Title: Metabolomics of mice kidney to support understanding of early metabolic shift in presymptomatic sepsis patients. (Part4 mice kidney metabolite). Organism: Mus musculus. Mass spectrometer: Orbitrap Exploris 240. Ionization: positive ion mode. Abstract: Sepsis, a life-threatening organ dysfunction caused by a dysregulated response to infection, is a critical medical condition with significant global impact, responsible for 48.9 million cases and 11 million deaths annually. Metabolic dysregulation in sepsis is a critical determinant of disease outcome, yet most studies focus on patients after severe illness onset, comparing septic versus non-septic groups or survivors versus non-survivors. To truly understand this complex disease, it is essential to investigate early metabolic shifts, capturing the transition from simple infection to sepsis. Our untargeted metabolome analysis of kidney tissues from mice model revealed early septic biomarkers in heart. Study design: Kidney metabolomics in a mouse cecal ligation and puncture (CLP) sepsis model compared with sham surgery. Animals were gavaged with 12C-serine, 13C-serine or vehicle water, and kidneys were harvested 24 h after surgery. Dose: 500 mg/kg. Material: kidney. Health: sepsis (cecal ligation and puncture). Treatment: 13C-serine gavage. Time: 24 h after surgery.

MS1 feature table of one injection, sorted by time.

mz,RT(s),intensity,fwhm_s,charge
407.266,404,1.3e6,3,1
541.296,404,5.7e5,3,2
594.700,404,5.4e5,3,3
186.149,404,5.3e5,3,-
275.113,404,5.2e5,6,-
784.219,404,4.9e5,3,-
269.147,404,4.0e5,3,-
627.778,404,3.7e5,3,-
723.605,404,3.5e5,3,-
723.806,404,3.4e5,3,-
627.576,404,3.3e5,3,-
417.234,404,2.9e5,3,-
394.198,404,2.9e5,4,-
724.004,404,2.7e5,3,-
627.978,404,2.4e5,3,-
719.437,404,2.1e5,4,-
556.298,404,2.0e5,3,-
731.441,404,9.7e5,3,3
357.215,404,8.6e5,4,2
549.083,404,8.4e5,3,-
548.304,404,8.3e5,3,2
548.833,404,7.2e5,3,2
713.424,404,6.6e5,4,1
581.098,404,6.0e5,3,-
730.064,404,5.9e5,3,3
679.758,404,5.2e5,3,3
774.128,404,5.1e5,3,3
510.320,404,4.7e5,3,-
699.384,404,4.2e5,3,2
580.848,404,4.0e5,3,2
435.272,404,3.9e5,2,-
510.070,404,3.7e5,3,2
578.339,404,3.0e5,3,-
310.150,404,2.7e5,5,-
549.584,404,2.6e5,5,-
422.194,404,2.4e5,3,-
698.353,404,2.3e5,3,-
352.187,404,2.3e5,5,-
904.252,404,1.9e5,3,-
799.428,404,1.6e5,5,-
380.218,405,8.4e5,3,-
621.720,405,8.4e5,3,3
309.181,405,6.8e5,3,-
499.804,405,6.4e5,3,-
494.779,405,5.8e5,3,-
402.200,405,5.4e5,3,-
403.251,405,5.4e5,3,-
621.324,405,5.3e5,3,-
261.145,405,5.2e5,4,-
243.170,405,5.2e5,5,-
340.260,405,4.8e5,3,-
593.667,405,4.5e5,3,3
643.307,405,4.3e5,3,-
132.102,405,4.2e5,3,-
206.154,405,3.6e5,3,-
123.117,405,3.5e5,3,-
405.215,405,3.1e5,4,-
190.086,405,2.8e5,11,-
358.174,405,2.7e5,2,-
416.229,405,2.7e5,3,-
551.319,405,2.3e5,5,-
107.085,405,2.2e5,5,-
747.932,405,1.6e5,5,-
578.852,406,1.2e6,3,2
600.315,406,7.7e5,3,1
273.121,406,4.9e5,3,-
701.898,406,4.2e5,3,-
180.102,406,4.1e5,3,-
588.995,406,3.7e5,3,3
720.850,406,3.4e5,3,-
708.765,406,3.3e5,3,-
597.837,406,3.0e5,3,-
787.724,406,2.9e5,3,-
588.018,406,2.7e5,3,3
460.275,406,2.5e5,5,-
634.354,406,2.5e5,5,-
444.282,406,1.8e5,10,-
722.095,406,1.8e5,3,-
166.086,406,1.7e5,4,-
603.335,406,1.6e5,3,-
301.152,406,1.4e6,3,-
281.150,406,6.4e5,3,-
516.267,406,5.0e5,3,-
606.316,406,4.9e5,2,-
799.761,406,4.4e5,3,3
680.324,406,2.8e5,3,2
315.105,406,2.8e5,5,-
604.847,406,2.6e5,3,2
117.091,406,2.2e5,7,-
554.306,406,2.1e5,3,2
689.371,406,2.0e5,3,-
822.440,406,1.8e5,3,-
615.351,406,1.7e5,3,-
737.396,406,1.6e5,5,-
692.901,406,1.4e5,3,-
437.240,407,7.0e5,3,-
421.245,407,6.1e5,3,-
472.783,407,5.7e5,3,2
796.435,407,4.6e5,3,3
346.324,407,4.1e5,3,-
556.133,407,4.0e5,3,-
626.285,407,3.7e5,3,2
233.102,407,3.5e5,5,-
443.227,407,3.3e5,3,-
926.217,407,3.0e5,3,-
661.698,407,2.6e5,3,3
614.353,407,2.4e5,5,-
797.437,407,2.3e5,5,-
555.932,407,2.2e5,3,-
764.914,407,2.1e5,3,-
746.392,407,1.9e5,3,-
524.015,407,1.9e5,3,-
660.885,407,1.7e5,3,-
572.814,408,1.2e6,3,2
694.664,408,1.1e6,3,2
695.417,408,6.9e5,3,-
193.143,408,4.6e5,5,-
684.430,408,3.9e5,3,-
492.293,408,2.5e5,5,-
694.391,408,2.5e5,3,-
589.823,408,2.3e5,3,-
215.126,408,2.0e5,8,-
599.846,408,1.9e5,3,-
187.126,408,1.6e5,347,-
199.144,408,6.7e5,3,-
316.187,408,6.1e5,3,-
394.234,408,5.5e5,3,-
613.373,408,4.5e5,4,-
549.310,408,3.4e5,8,-
299.140,408,3.2e5,4,-
203.139,408,3.0e5,3,-
744.410,408,2.9e5,3,-
616.359,408,2.9e5,3,-
715.235,408,2.2e5,3,-
698.669,408,2.1e5,3,-
559.984,409,1.4e6,3,3
534.288,409,6.5e5,3,3
627.618,409,6.1e5,3,-
662.901,409,4.1e5,3,-
800.929,409,3.7e5,3,2
682.375,409,3.4e5,3,-
763.231,409,2.1e5,3,-
783.419,409,1.6e5,6,3
311.207,409,1.4e5,3,-
127.075,409,1.4e5,9,-
608.385,410,1.0e6,3,-
249.127,410,7.1e5,4,-
423.230,410,5.3e5,3,-
573.814,410,4.0e5,4,2
839.474,410,3.3e5,3,2
818.421,410,2.9e5,3,2
731.405,410,2.2e5,5,-
580.831,410,1.4e6,3,-
696.396,410,1.4e6,3,1
870.744,410,1.4e6,3,-
870.494,410,1.2e6,3,2
697.198,410,1.2e6,3,-
580.665,410,1.1e6,3,3
316.223,410,1.0e6,3,-
433.248,410,1.0e6,3,-
594.319,410,8.8e5,4,2
653.969,410,8.0e5,3,-
719.147,410,7.6e5,3,-
870.243,410,6.5e5,3,-
188.128,410,6.5e5,3,-
338.205,410,6.4e5,3,-
653.768,410,6.1e5,3,-
580.498,410,6.1e5,3,2
594.356,410,5.2e5,3,2
441.250,410,4.6e5,3,-
498.832,410,4.6e5,3,-
718.897,410,4.6e5,3,2
604.010,410,4.5e5,3,-
654.170,410,4.1e5,3,-
455.230,410,4.0e5,3,-
153.091,410,2.9e5,5,-
707.382,410,2.8e5,3,-
767.080,410,2.7e5,3,-
669.729,410,2.6e5,3,-
125.096,410,2.5e5,17,-
653.569,410,2.5e5,3,-
644.688,410,1.9e5,3,3
474.283,411,7.4e5,3,-
557.334,411,6.7e5,3,-
409.243,411,6.1e5,3,-
832.712,411,5.9e5,3,-
707.089,411,5.8e5,3,3
832.964,411,4.9e5,3,-
816.958,411,2.8e5,3,2
211.133,411,2.4e5,14,-
668.113,412,6.8e5,3,2
667.862,412,5.5e5,3,2
734.074,412,4.1e5,3,-
874.470,412,3.9e5,5,-
795.067,412,3.6e5,3,-
890.483,412,3.2e5,3,-
430.266,412,2.8e5,3,-
452.249,412,2.7e5,3,-
812.422,412,2.3e5,10,-
738.340,412,1.5e5,3,-
657.359,412,1.5e5,8,-
472.313,412,1.3e6,3,-
514.335,412,1.2e6,3,-
226.141,412,1.0e6,4,-
372.190,412,1.0e6,3,-
806.928,412,9.2e5,4,2
155.107,412,9.1e5,5,-
342.239,412,7.6e5,3,-
86.096,412,7.3e5,3,-
645.744,412,7.0e5,5,-
652.412,412,6.9e5,3,-
406.755,412,5.4e5,3,-
836.216,412,4.2e5,3,-
490.765,412,4.1e5,3,2
646.145,412,3.6e5,4,-
173.117,412,3.5e5,5,-
109.101,412,3.4e5,10,-
734.740,412,3.3e5,3,-
194.116,412,3.3e5,5,-
874.719,412,2.9e5,3,-
261.160,412,2.7e5,5,-
646.345,412,2.5e5,3,-
548.328,412,2.3e5,3,-
720.041,412,1.9e5,3,-
645.944,413,6.7e5,3,-
806.676,413,5.6e5,4,2
413.276,413,5.1e5,3,-
387.297,413,4.7e5,3,-
585.385,413,4.6e5,3,-
445.265,413,4.3e5,3,-
763.083,413,4.2e5,3,3
847.445,413,4.2e5,5,2
132.102,413,4.1e5,5,-
645.544,413,3.9e5,4,-
575.856,413,3.7e5,3,-
721.058,413,3.3e5,3,-
364.224,413,3.3e5,4,-
781.543,413,3.1e5,3,-
678.756,413,3.0e5,3,-
431.251,413,2.9e5,6,-
643.357,413,1.9e5,3,-
166.086,413,1.9e5,4,-
833.458,413,1.8e5,3,-
601.322,413,1.4e5,4,-
571.319,414,1.3e6,3,2
761.089,414,1.3e6,3,3
571.068,414,1.2e6,3,2
373.245,414,7.2e5,5,-
352.166,414,7.2e5,3,-
781.212,414,5.9e5,3,-
847.692,414,5.5e5,3,2
359.229,414,5.2e5,6,-
703.191,414,4.4e5,3,-
678.557,414,4.1e5,5,-
703.387,414,3.3e5,3,-
878.737,414,3.1e5,3,-
878.988,414,2.4e5,3,-
200.128,414,1.3e6,3,-
316.223,414,9.2e5,3,-
708.716,414,7.6e5,3,3
596.797,414,6.5e5,3,2
332.218,414,5.7e5,5,-
678.357,414,4.4e5,5,-
703.293,414,4.1e5,3,-
631.337,414,3.7e5,3,-
95.085,414,3.2e5,8,-
140.107,414,3.0e5,3,-
472.256,414,2.1e5,4,-
237.170,414,1.4e5,6,-
456.282,415,1.1e6,3,-
331.163,415,9.0e5,3,-
489.365,415,7.7e5,3,-
696.435,415,5.8e5,3,-
302.208,415,4.1e5,3,-
415.304,415,2.8e5,3,-
679.383,415,2.8e5,3,-
628.367,416,1.1e6,3,-
614.330,416,1.1e6,3,1
650.349,416,1.1e6,3,-
578.376,416,5.7e5,3,-
403.255,416,5.4e5,5,-
407.229,416,4.8e5,5,-
362.211,416,4.4e5,3,-
425.238,416,4.3e5,5,-
374.229,416,3.2e5,4,-
753.658,416,3.2e5,4,2
783.963,416,3.0e5,3,-
755.757,416,2.7e5,5,-
755.089,416,2.6e5,6,-
537.293,416,9.3e5,3,2
684.890,416,9.3e5,3,2
572.331,416,7.8e5,2,-
548.317,416,6.8e5,3,-
717.150,416,6.7e5,3,2
417.271,416,5.9e5,3,-
656.018,416,5.4e5,3,3
439.253,416,5.1e5,5,-
740.412,416,5.0e5,5,3
716.900,416,4.8e5,3,2
342.239,416,4.8e5,3,-
753.907,416,3.4e5,5,-
360.213,416,3.1e5,5,-
722.000,416,3.0e5,3,-
733.906,416,2.3e5,3,-
87.044,416,2.3e5,4,-
690.385,416,1.9e5,5,-
902.248,416,1.6e5,3,-
276.181,417,1.0e6,3,-
747.809,417,8.2e5,3,-
343.165,417,7.6e5,5,-
684.639,417,6.6e5,3,2
662.857,417,6.2e5,3,2
747.608,417,5.7e5,3,-
379.249,417,4.7e5,3,-
457.242,417,4.1e5,3,-
294.179,417,4.1e5,3,-
934.514,417,4.0e5,3,-
498.804,417,3.9e5,5,2
227.175,417,3.9e5,3,-
408.250,417,3.1e5,6,-
408.214,417,3.0e5,3,-
723.408,417,2.9e5,3,-
741.414,417,2.7e5,5,-
679.752,417,2.0e5,3,-
578.329,417,1.8e5,3,-
626.596,418,1.2e6,3,-
544.346,418,1.1e6,2,-
626.346,418,8.6e5,3,2
834.790,418,5.6e5,3,3
934.758,418,4.3e5,5,-
627.097,418,4.1e5,3,-
734.909,418,3.3e5,6,-
115.075,418,2.4e5,11,-
546.316,418,2.4e5,5,-
789.424,418,2.2e5,5,-
935.006,418,1.9e5,3,-
933.347,418,7.0e5,2,-
451.256,418,7.0e5,3,-
437.274,418,6.7e5,3,-
435.207,418,6.2e5,3,1
380.218,418,5.1e5,3,-
933.229,418,4.4e5,3,-
473.237,418,4.4e5,3,-
933.406,418,3.8e5,3,-
719.426,418,3.6e5,3,2
794.379,418,2.2e5,3,2
589.983,418,2.1e5,3,3
486.329,418,1.7e5,7,-
702.647,418,1.6e5,4,-
459.222,419,1.1e6,3,-
437.240,419,9.8e5,3,-
536.338,419,9.5e5,3,2
401.262,419,6.5e5,3,-
933.464,419,4.9e5,3,-
366.203,419,4.5e5,3,-
933.288,419,4.5e5,3,-
346.234,419,4.0e5,5,-
739.395,419,1.9e5,5,-
384.192,419,1.8e5,5,-
281.196,419,1.5e5,5,-
368.216,419,1.4e5,5,-
311.143,420,1.1e6,3,-
320.207,420,1.1e6,3,-
569.378,420,1.1e6,3,2
826.769,420,9.5e5,3,2
763.326,420,7.8e5,3,-
763.557,420,6.5e5,2,-
763.172,420,6.3e5,3,-
826.686,420,5.8e5,3,3
708.875,420,5.4e5,3,-
902.201,420,4.8e5,3,-
763.633,420,4.6e5,3,-
519.600,420,3.8e5,3,3
901.745,420,2.3e5,4,-
610.939,420,2.2e5,3,-
500.345,420,2.1e5,3,-
735.416,420,1.8e5,4,-
366.237,420,1.0e6,3,-
826.852,420,1.0e6,3,-
352.166,420,8.8e5,2,-
763.478,420,8.3e5,3,-
826.935,420,7.5e5,3,3
763.401,420,6.9e5,3,-
299.110,420,5.9e5,3,-
763.248,420,5.8e5,3,-
827.186,420,5.8e5,3,-
827.102,420,5.3e5,3,-
901.930,420,5.2e5,3,-
902.111,420,3.9e5,3,-
724.402,420,3.9e5,3,-
557.283,420,3.8e5,4,2
213.160,420,3.4e5,3,-
901.837,420,3.2e5,5,-
708.802,420,2.8e5,3,-
778.895,420,2.7e5,3,-
756.360,420,2.5e5,3,-
514.372,420,2.3e5,4,-
708.407,420,2.1e5,4,-
724.683,420,1.8e5,3,-
756.692,420,1.6e5,3,-
